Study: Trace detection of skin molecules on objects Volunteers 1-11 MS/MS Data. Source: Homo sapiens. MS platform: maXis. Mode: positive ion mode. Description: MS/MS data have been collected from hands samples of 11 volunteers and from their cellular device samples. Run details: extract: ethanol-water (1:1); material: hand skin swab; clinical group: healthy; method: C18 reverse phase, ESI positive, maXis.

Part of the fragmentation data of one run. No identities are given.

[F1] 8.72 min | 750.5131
184.883:50 226.950:70 226.977:33 289.099:37 329.203:33 365.181:40 389.145:37 413.266:34 442.234:42 480.834:36 544.297:38 647.333:35 678.424:38 682.008:35 709.367:35 714.447:51 743.670:37 747.173:39 747.216:44 747.461:36 747.559:36 750.510:100

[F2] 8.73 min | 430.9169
90.975:58 128.948:17 158.965:56 184.884:17 226.953:100 227.949:22 254.244:19 297.276:17 299.230:22 311.294:17 338.337:17 360.359:24 361.326:23 362.908:23 362.937:20 382.255:20 387.198:21 388.338:20 411.350:18 428.240:21 429.313:22 429.383:63

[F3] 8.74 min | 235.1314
109.488:8 235.132:100

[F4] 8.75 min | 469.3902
135.051:3 177.114:4 220.924:2 235.201:3 265.961:3 266.250:4 270.273:3 271.189:3 288.258:4 360.318:6 361.323:3 375.905:3 376.306:4 407.848:3 428.393:2 438.279:4 440.848:3 442.080:3 464.179:2 466.315:3 467.290:4 469.386:100

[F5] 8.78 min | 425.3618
90.977:8 179.182:3 186.157:4 219.799:11 227.959:6 288.920:7 312.788:7 322.311:9 329.954:13 336.313:5 339.381:5 355.918:8 394.354:9 421.158:5 422.314:5 423.201:4 423.311:8 423.348:4 423.377:7 423.455:4 423.745:3 425.359:100

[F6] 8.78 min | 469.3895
83.059:15 90.974:13 129.055:15 136.073:11 214.186:12 236.147:11 259.130:9 270.243:9 272.967:10 301.167:10 334.321:8 380.393:11 382.388:11 387.253:9 401.300:9 402.340:13 452.690:10 467.260:10 467.295:14 467.355:10 467.772:11 469.389:100

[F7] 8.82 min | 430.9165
90.978:51 92.984:29 94.882:20 158.962:61 199.188:25 226.806:21 226.952:100 227.946:25 228.222:13 228.950:30 252.035:28 294.934:28 312.291:19 360.173:22 362.328:26 362.936:22 385.950:19 388.392:17 429.223:43 429.297:51 429.326:19 429.372:16

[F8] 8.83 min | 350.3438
123.079:18 135.136:21 148.935:15 218.188:10 281.994:11 295.895:11 321.322:40 322.313:15 333.277:17 333.310:14 348.412:9 350.344:100

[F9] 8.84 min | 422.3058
90.975:59 120.882:27 132.921:44 158.962:45 194.081:70 216.924:100 218.929:61 226.962:69 228.956:28 271.274:66 299.708:45 305.127:87 330.216:54 342.689:34 350.360:72 354.894:41 374.305:44 376.331:59 379.274:24 380.394:48 419.244:45 420.326:56

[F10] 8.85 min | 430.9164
90.977:19 158.910:14 158.964:44 160.968:12 226.950:100 227.019:18 227.976:12 252.870:19 253.193:14 293.965:12 311.296:19 312.288:13 317.164:15 338.348:14 341.281:16 362.920:15 368.877:13 376.105:19 388.306:16 428.738:18 429.038:12 429.374:32

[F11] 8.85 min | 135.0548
79.210:25 120.620:82 121.086:80 135.053:100

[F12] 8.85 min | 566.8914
90.977:30 115.110:23 158.965:76 175.123:22 185.135:70 214.161:33 226.950:71 227.964:21 228.968:31 231.219:27 268.996:24 282.285:25 362.923:58 367.263:24 421.892:25 430.913:100 543.579:22 563.380:32 564.355:56 564.496:26 564.995:36 565.128:22

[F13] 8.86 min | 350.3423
97.106:19 100.090:18 109.113:17 113.092:25 137.132:19 142.152:18 195.178:18 199.194:14 221.190:16 226.947:15 246.110:17 256.154:17 261.250:14 275.176:16 307.164:10 321.308:11 328.683:14 348.175:4 348.327:12 350.341:100

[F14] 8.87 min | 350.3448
151.145:21 261.227:4 303.297:24 304.264:18 321.315:27 331.864:15 350.341:100

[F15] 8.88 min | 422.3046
127.150:75 154.125:62 187.064:62 223.090:49 258.880:60 263.124:75 270.986:69 288.944:58 321.301:68 348.331:43 353.278:52 359.209:68 375.304:51 377.213:54 378.300:43 395.243:69 403.374:48 411.374:48 419.429:60 420.199:65 420.315:100 422.304:68

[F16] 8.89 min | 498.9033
90.975:34 99.947:14 116.107:15 158.962:30 163.086:16 184.887:12 225.948:12 226.952:100 226.987:12 227.958:14 230.923:11 250.885:10 292.933:9 337.105:10 362.922:22 365.969:14 366.780:11 429.200:11 430.914:16 436.121:11 441.294:11 497.258:10

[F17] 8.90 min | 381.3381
95.092:32 111.117:34 135.121:34 158.962:22 158.983:28 167.142:22 226.942:29 233.225:22 242.947:32 243.945:32 303.290:39 321.329:28 337.061:16 337.226:25 338.339:100 338.655:11 379.306:20 379.341:28

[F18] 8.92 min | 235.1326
195.605:36 235.131:100

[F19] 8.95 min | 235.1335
166.936:35 171.708:4 235.131:100

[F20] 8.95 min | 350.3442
80.946:7 121.103:32 161.136:27 177.193:17 193.196:20 198.131:29 201.248:26 208.173:24 303.216:14 303.278:13 303.327:25 321.303:27 333.310:25 335.294:26 348.285:14 350.341:100

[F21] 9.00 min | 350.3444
140.144:49 149.134:44 249.218:100 285.227:27 305.257:91 321.318:93 322.317:89 346.785:76

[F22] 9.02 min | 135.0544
120.020:23 121.095:32 121.331:22 135.052:100

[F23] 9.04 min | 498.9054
90.977:45 156.987:14 158.966:44 184.908:15 226.953:100 227.232:11 240.075:17 265.964:15 269.785:12 270.243:14 294.944:19 315.798:19 360.325:16 362.923:40 363.932:19 371.169:23 408.410:20 430.904:18 451.462:16 480.359:14 481.336:20 497.381:42

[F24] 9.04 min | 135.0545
117.959:17 135.053:100

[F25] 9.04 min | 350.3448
111.073:16 111.102:13 123.119:10 125.088:12 142.154:12 147.125:14 156.141:10 159.020:8 193.865:4 207.216:9 220.220:11 226.944:12 237.108:9 249.104:7 266.172:13 287.047:12 303.300:11 320.004:5 321.307:10 331.177:10 333.309:13 350.340:100

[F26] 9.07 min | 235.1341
115.858:100 219.095:57 233.007:50

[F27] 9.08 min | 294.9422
90.977:34 91.978:28 92.995:30 140.818:3 156.988:27 158.964:100 183.860:20 210.975:25 221.118:22 225.114:18 226.950:82 227.955:22 235.130:21 293.123:26

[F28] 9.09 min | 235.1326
181.141:72 222.131:100

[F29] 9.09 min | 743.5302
135.007:11 175.956:10 200.950:14 226.947:19 406.338:17 426.290:9 532.359:12 611.407:14 667.594:10 693.173:10 709.300:13 713.629:10 725.954:10 727.300:9 727.767:11 728.974:10 740.484:16 741.199:10 741.477:13 741.513:12 741.968:10 743.523:100

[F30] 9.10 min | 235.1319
135.053:33 212.010:29 212.900:34 235.129:100

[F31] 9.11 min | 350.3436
81.066:22 123.116:23 125.104:18 135.125:16 142.121:26 158.959:17 170.192:31 213.005:18 220.211:19 241.099:15 250.138:9 269.263:11 293.140:14 299.274:20 303.306:12 321.319:63 350.341:100

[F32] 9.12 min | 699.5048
90.977:33 117.090:19 158.965:26 169.011:21 177.108:20 226.951:61 288.153:17 305.875:28 311.301:18 362.924:31 430.917:59 487.327:24 498.898:21 566.925:19 631.996:17 662.454:18 684.456:21 688.854:24 696.759:17 697.466:19 697.778:21 699.499:100

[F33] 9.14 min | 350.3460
80.948:12 109.101:11 134.161:11 137.144:12 139.147:14 147.004:19 161.136:14 205.041:6 235.118:14 304.052:10 315.177:9 321.322:10 322.328:13 348.249:15 350.341:100

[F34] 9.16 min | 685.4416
90.976:12 158.964:13 184.171:12 226.948:18 243.159:13 286.220:16 362.927:15 369.143:16 480.833:12 556.868:13 588.815:14 612.905:15 619.013:15 648.370:17 663.047:15 667.356:17 670.262:12 682.423:16 682.703:17 682.807:12 683.444:12 685.438:100

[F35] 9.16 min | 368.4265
114.093:30 183.958:37 184.890:41 211.173:33 219.090:27 252.878:29 295.274:17 299.197:24 305.185:22 315.235:22 336.296:29 366.403:43 368.425:100

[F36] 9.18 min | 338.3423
100.076:39 111.087:83 116.105:80 137.138:52 138.129:58 158.968:69 163.072:81 184.171:50 212.194:69 215.020:81 222.197:73 225.115:61 233.226:42 252.223:41 260.056:38 260.185:41 276.155:61 277.104:56 321.309:73 323.283:73 336.333:67 338.346:100

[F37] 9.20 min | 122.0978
103.954:31 122.096:100

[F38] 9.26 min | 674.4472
158.967:41 200.950:34 207.128:33 226.953:76 293.127:32 320.877:33 329.235:34 359.160:38 366.890:33 403.234:35 406.319:37 491.861:35 538.915:33 630.653:49 640.442:100 655.670:40 658.158:43 662.645:38 671.563:34 671.614:35 671.831:43 672.130:36

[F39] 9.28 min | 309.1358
81.869:11 158.193:25 158.965:70 174.936:100 178.987:64 242.943:74 249.264:66 307.148:64

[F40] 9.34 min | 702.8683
129.989:14 158.962:14 170.046:17 226.949:100 227.956:21 294.941:14 362.917:30 367.026:15 428.889:16 430.918:45 431.918:14 462.896:22 547.284:14 633.191:14 634.871:23 639.417:14 669.928:17 674.243:16 692.188:20 696.753:14 699.475:15 699.796:17

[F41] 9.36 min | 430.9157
81.072:11 90.977:16 158.964:36 159.974:8 163.116:15 179.136:8 226.788:9 226.951:100 227.955:14 276.087:8 279.123:6 294.939:18 336.225:7 338.354:6 348.891:12 362.927:16 378.186:9 384.357:6 388.356:12 424.448:6 429.211:12 429.318:6

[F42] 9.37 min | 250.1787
104.996:25 163.154:24 181.010:18 250.175:100

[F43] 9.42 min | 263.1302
86.008:25 180.985:100

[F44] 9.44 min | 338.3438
88.953:29 97.102:30 111.123:48 132.988:36 137.135:41 142.119:25 167.152:34 177.164:34 192.870:26 202.984:26 219.221:39 254.765:26 255.248:36 279.103:36 296.204:24 305.872:51 313.787:32 319.304:33 321.301:31 321.333:36 322.325:24 338.345:100

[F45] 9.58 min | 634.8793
90.975:32 156.977:15 158.960:39 159.959:14 226.951:100 238.018:20 294.937:40 350.341:16 352.900:19 362.921:60 394.175:15 406.325:25 411.293:14 425.938:14 430.914:65 447.309:18 496.942:17 498.900:18 533.319:14 601.636:21 618.802:18 632.452:35

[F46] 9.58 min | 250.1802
249.104:22 249.180:16 250.138:17 250.177:100

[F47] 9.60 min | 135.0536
99.202:3 119.735:22 135.055:100

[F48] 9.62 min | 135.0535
120.088:11 121.088:52 135.051:100

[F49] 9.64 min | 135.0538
90.315:24 108.058:76 135.057:100

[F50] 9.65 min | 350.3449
90.985:10 146.118:8 178.990:13 216.936:9 221.956:6 303.293:6 304.308:7 305.308:7 321.318:8 333.259:12 333.328:6 340.740:10 348.334:11 350.343:100

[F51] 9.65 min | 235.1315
204.176:20 212.898:10 235.129:100

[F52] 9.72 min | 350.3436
109.098:15 125.133:17 135.116:20 150.834:7 153.124:15 156.169:18 170.151:20 176.152:15 189.159:20 194.162:12 200.206:18 210.179:18 268.823:14 289.174:17 303.307:25 321.314:19 321.329:19 322.321:15 333.311:16 348.346:14 348.398:11 350.341:100

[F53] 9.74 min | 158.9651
90.976:100 91.105:3 91.890:6 91.972:10 96.918:5 103.963:12

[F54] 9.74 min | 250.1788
98.710:5 101.823:20 204.634:24 250.177:100

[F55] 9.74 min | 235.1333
101.029:16 138.880:4 175.082:22 197.888:16 203.997:20 235.131:100

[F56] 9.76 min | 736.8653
91.980:33 158.968:36 191.035:31 226.954:100 320.895:31 350.346:59 351.341:29 362.921:29 366.906:31 394.879:29 465.328:36 465.401:32 544.642:35 604.857:30 631.424:30 689.238:29 699.473:33 721.441:33 727.324:41 734.505:38 734.686:47 735.240:30

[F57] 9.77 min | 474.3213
118.923:34 137.011:18 184.900:59 226.957:46 251.733:48 262.170:35 268.964:30 271.147:42 279.104:35 301.160:31 336.948:26 360.322:81 360.975:16 361.361:29 389.240:37 406.331:100 407.347:53 407.688:37 408.335:48 471.338:40 472.252:34 472.330:41

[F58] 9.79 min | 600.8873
90.984:40 158.958:41 178.998:35 215.142:47 226.950:100 227.959:22 278.247:24 301.216:28 312.296:24 323.344:24 327.049:36 360.315:30 362.915:58 464.350:29 468.874:24 473.303:21 498.887:43 499.909:28 529.392:22 537.232:22 566.872:32 597.581:22

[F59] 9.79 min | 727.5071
135.051:21 158.964:36 226.951:62 259.921:22 321.877:19 336.952:21 337.120:20 345.050:20 401.954:25 420.882:29 520.815:21 676.391:20 686.420:33 705.398:19 709.763:18 712.319:25 719.637:25 721.473:19 724.795:20 725.191:21 725.523:21 727.503:100

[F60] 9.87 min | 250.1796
137.081:35 142.043:29 250.179:100
